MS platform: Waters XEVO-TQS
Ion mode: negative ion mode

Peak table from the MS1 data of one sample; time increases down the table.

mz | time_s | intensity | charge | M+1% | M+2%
215.234 | 344 | 2.0e6 | - | - | -
296.474 | 344 | 1.8e6 | - | - | -
178.486 | 346 | 1.9e6 | - | - | -
301.851 | 346 | 1.8e6 | - | - | -
451.262 | 346 | 1.4e6 | - | - | -
284.566 | 349 | 1.5e6 | - | - | -
172.980 | 349 | 1.4e6 | - | - | -
141.417 | 349 | 1.3e6 | - | - | -
451.390 | 352 | 1.9e6 | - | - | -
217.859 | 352 | 1.9e6 | - | - | -
223.301 | 352 | 1.7e6 | - | - | -
174.709 | 354 | 2.1e6 | - | - | -
136.872 | 354 | 1.7e6 | - | - | -
208.192 | 354 | 1.7e6 | - | - | -
450.942 | 354 | 1.2e6 | - | - | -
94.744 | 357 | 1.9e6 | - | - | -
293.081 | 357 | 1.7e6 | - | - | -
301.275 | 359 | 1.6e6 | - | - | -
221.892 | 362 | 1.4e6 | - | - | -
119.073 | 365 | 1.9e6 | - | - | -
118.945 | 365 | 1.4e6 | - | - | -
204.927 | 365 | 1.4e6 | - | - | -
221.764 | 367 | 1.7e6 | - | - | -
147.051 | 367 | 1.6e6 | - | - | -
123.299 | 370 | 1.5e6 | - | - | -
312.670 | 373 | 2.1e6 | - | - | -
303.131 | 373 | 1.9e6 | - | - | -
200.765 | 373 | 1.9e6 | - | - | -
94.680 | 373 | 1.7e6 | - | - | -
314.462 | 373 | 1.7e6 | - | - | -
127.973 | 373 | 1.6e6 | - | - | -
216.258 | 373 | 1.4e6 | - | - | -
256.014 | 373 | 1.3e6 | - | - | -
223.813 | 375 | 2.0e6 | - | - | -
478.595 | 375 | 2.0e6 | - | - | -
294.169 | 375 | 1.8e6 | - | - | -
301.723 | 378 | 2.0e6 | - | - | -
207.360 | 378 | 2.0e6 | - | - | -
296.474 | 378 | 1.9e6 | - | - | -
225.925 | 378 | 1.8e6 | - | - | -
450.878 | 378 | 1.7e6 | - | - | -
135.079 | 378 | 1.3e6 | - | - | -
314.526 | 381 | 2.1e6 | - | - | -
225.797 | 381 | 1.9e6 | - | - | -
151.341 | 381 | 1.9e6 | - | - | -
174.837 | 381 | 1.9e6 | - | - | -
314.398 | 381 | 1.3e6 | - | - | -
256.462 | 383 | 2.0e6 | - | - | -
301.531 | 383 | 1.9e6 | - | - | -
134.695 | 383 | 1.6e6 | - | - | -
132.902 | 383 | 1.2e6 | - | - | -
305.628 | 386 | 1.9e6 | - | - | -
214.210 | 386 | 1.9e6 | - | - | -
224.005 | 386 | 1.8e6 | - | - | -
221.828 | 386 | 1.6e6 | - | - | -
223.557 | 386 | 1.1e6 | - | - | -
151.277 | 388 | 1.9e6 | - | - | -
305.948 | 388 | 1.5e6 | - | - | -
136.808 | 388 | 1.5e6 | - | - | -
314.782 | 391 | 1.7e6 | - | - | -
127.845 | 391 | 1.7e6 | - | - | -
325.665 | 391 | 1.5e6 | - | - | -
173.236 | 391 | 1.2e6 | - | - | -
221.636 | 394 | 2.0e6 | - | - | -
326.113 | 394 | 1.9e6 | - | - | -
146.923 | 394 | 1.8e6 | - | - | -
147.051 | 394 | 1.6e6 | - | - | -
256.078 | 396 | 2.1e6 | - | - | -
255.950 | 396 | 2.1e6 | - | - | -
121.058 | 396 | 1.7e6 | - | - | -
223.493 | 396 | 1.6e6 | - | - | -
306.012 | 396 | 1.1e6 | - | - | -
314.270 | 399 | 1.2e6 | - | - | -
301.467 | 402 | 2.1e6 | - | - | -
301.403 | 402 | 1.9e6 | - | - | -
292.184 | 402 | 1.6e6 | - | - | -
314.334 | 404 | 1.4e6 | - | - | -
303.195 | 407 | 2.1e6 | - | - | -
478.083 | 407 | 2.0e6 | - | - | -
195.068 | 407 | 1.2e6 | - | - | -
207.296 | 410 | 1.8e6 | - | - | -
221.572 | 410 | 1.4e6 | - | - | -
305.692 | 412 | 2.0e6 | - | - | -
126.244 | 412 | 1.9e6 | - | - | -
312.990 | 412 | 1.9e6 | - | - | -
208.192 | 412 | 1.6e6 | - | - | -
305.436 | 415 | 1.8e6 | - | - | -
127.781 | 415 | 1.8e6 | - | - | -
283.990 | 415 | 1.7e6 | - | - | -
201.022 | 415 | 1.4e6 | - | - | -
339.621 | 415 | 1.3e6 | - | - | -
256.206 | 417 | 1.9e6 | - | - | -
324.513 | 417 | 1.8e6 | - | - | -
478.467 | 417 | 1.7e6 | - | - | -
124.259 | 417 | 1.4e6 | - | - | -
314.398 | 417 | 1.2e6 | - | - | -
256.270 | 420 | 1.9e6 | - | - | -
305.308 | 420 | 1.6e6 | - | - | -
255.950 | 420 | 1.5e6 | - | - | -
151.213 | 420 | 1.3e6 | - | - | -
256.334 | 420 | 1.3e6 | - | - | -
120.738 | 420 | 1.3e6 | - | - | -
312.926 | 423 | 2.1e6 | - | - | -
304.028 | 423 | 1.9e6 | - | - | -
127.652 | 423 | 1.4e6 | - | - | -
256.462 | 423 | 1.4e6 | - | - | -
121.186 | 425 | 1.7e6 | - | - | -
301.403 | 425 | 1.6e6 | - | - | -
293.145 | 425 | 1.5e6 | - | - | -
120.994 | 425 | 1.5e6 | - | - | -
154.606 | 425 | 1.1e6 | - | - | -
255.694 | 428 | 2.1e6 | - | - | -
125.348 | 428 | 1.8e6 | - | - | -
119.137 | 428 | 1.7e6 | - | - | -
301.659 | 431 | 2.0e6 | - | - | -
146.795 | 431 | 2.0e6 | - | - | -
147.051 | 431 | 1.9e6 | - | - | -
174.709 | 431 | 1.8e6 | - | - | -
146.923 | 431 | 1.3e6 | - | - | -
295.065 | 433 | 2.0e6 | - | - | -
127.909 | 433 | 1.8e6 | - | - | -
292.377 | 433 | 1.7e6 | - | - | -
301.787 | 433 | 1.5e6 | - | - | -
449.661 | 433 | 1.1e6 | - | - | -
146.859 | 436 | 1.7e6 | - | - | -
132.774 | 436 | 1.6e6 | - | - | -
311.582 | 436 | 1.4e6 | - | - | -
127.973 | 436 | 1.3e6 | - | - | -
179.382 | 439 | 2.0e6 | - | - | -
121.122 | 439 | 1.6e6 | - | - | -
127.845 | 441 | 2.0e6 | - | - | -
172.980 | 441 | 1.9e6 | - | - | -
178.486 | 441 | 1.8e6 | - | - | -
137.064 | 441 | 1.7e6 | - | - | -
297.242 | 441 | 1.1e6 | - | - | -
301.339 | 446 | 1.6e6 | - | - | -
223.941 | 449 | 1.5e6 | - | - | -
305.756 | 449 | 1.5e6 | - | - | -
172.532 | 452 | 2.0e6 | - | - | -
305.564 | 452 | 2.0e6 | - | - | -
301.723 | 454 | 1.6e6 | - | - | -
305.820 | 454 | 1.0e6 | - | - | -
478.403 | 457 | 2.0e6 | - | - | -
326.177 | 457 | 1.9e6 | - | - | -
151.213 | 457 | 1.3e6 | - | - | -
172.660 | 462 | 2.2e6 | - | - | -
211.137 | 465 | 2.1e6 | - | - | -
339.493 | 465 | 1.9e6 | - | - | -
94.424 | 465 | 1.5e6 | - | - | -
339.557 | 465 | 1.5e6 | - | - | -
224.069 | 465 | 1.4e6 | - | - | -
255.886 | 465 | 1.1e6 | - | - | -
196.988 | 468 | 1.7e6 | - | - | -
305.308 | 468 | 1.5e6 | - | - | -
297.434 | 468 | 1.5e6 | - | - | -
283.798 | 468 | 1.3e6 | - | - | -
295.129 | 468 | 1.2e6 | - | - | -
338.597 | 470 | 2.1e6 | - | - | -
325.985 | 470 | 2.0e6 | - | - | -
314.398 | 470 | 2.0e6 | - | - | -
221.124 | 470 | 1.9e6 | - | - | -
304.028 | 470 | 1.6e6 | - | - | -
197.052 | 470 | 1.6e6 | - | - | -
305.756 | 470 | 1.4e6 | - | - | -
283.734 | 470 | 1.3e6 | - | - | -
236.873 | 470 | 1.2e6 | - | - | -
133.287 | 473 | 1.8e6 | - | - | -
119.201 | 473 | 1.8e6 | - | - | -
118.625 | 473 | 1.7e6 | - | - | -
120.738 | 473 | 1.6e6 | - | - | -
120.930 | 475 | 2.0e6 | - | - | -
196.540 | 475 | 1.5e6 | - | - | -
120.674 | 478 | 1.7e6 | - | - | -
121.122 | 478 | 1.7e6 | - | - | -
154.606 | 483 | 1.9e6 | - | - | -
223.877 | 483 | 1.8e6 | - | - | -
297.306 | 483 | 1.6e6 | - | - | -
211.073 | 483 | 1.2e6 | - | - | -
208.128 | 486 | 2.1e6 | - | - | -
154.478 | 486 | 1.8e6 | - | - | -
282.582 | 489 | 1.4e6 | - | - | -
79.186 | 491 | 1.9e6 | - | - | -
196.924 | 491 | 1.6e6 | - | - | -
127.717 | 491 | 1.3e6 | - | - | -
197.116 | 496 | 2.0e6 | - | - | -
154.734 | 496 | 1.9e6 | - | - | -
134.567 | 496 | 1.7e6 | - | - | -
127.781 | 496 | 1.5e6 | - | - | -
216.322 | 496 | 1.5e6 | - | - | -
137.128 | 496 | 1.4e6 | - | - | -
253.197 | 496 | 1.4e6 | - | - | -
232.583 | 496 | 1.1e6 | - | - | -
136.936 | 499 | 2.0e6 | - | - | -
137.000 | 499 | 1.9e6 | - | - | -
207.552 | 499 | 1.7e6 | - | - | -
175.029 | 499 | 1.3e6 | - | - | -
284.310 | 499 | 1.1e6 | - | - | -
136.872 | 502 | 2.0e6 | - | - | -
301.531 | 502 | 1.7e6 | - | - | -
303.964 | 502 | 1.6e6 | - | - | -
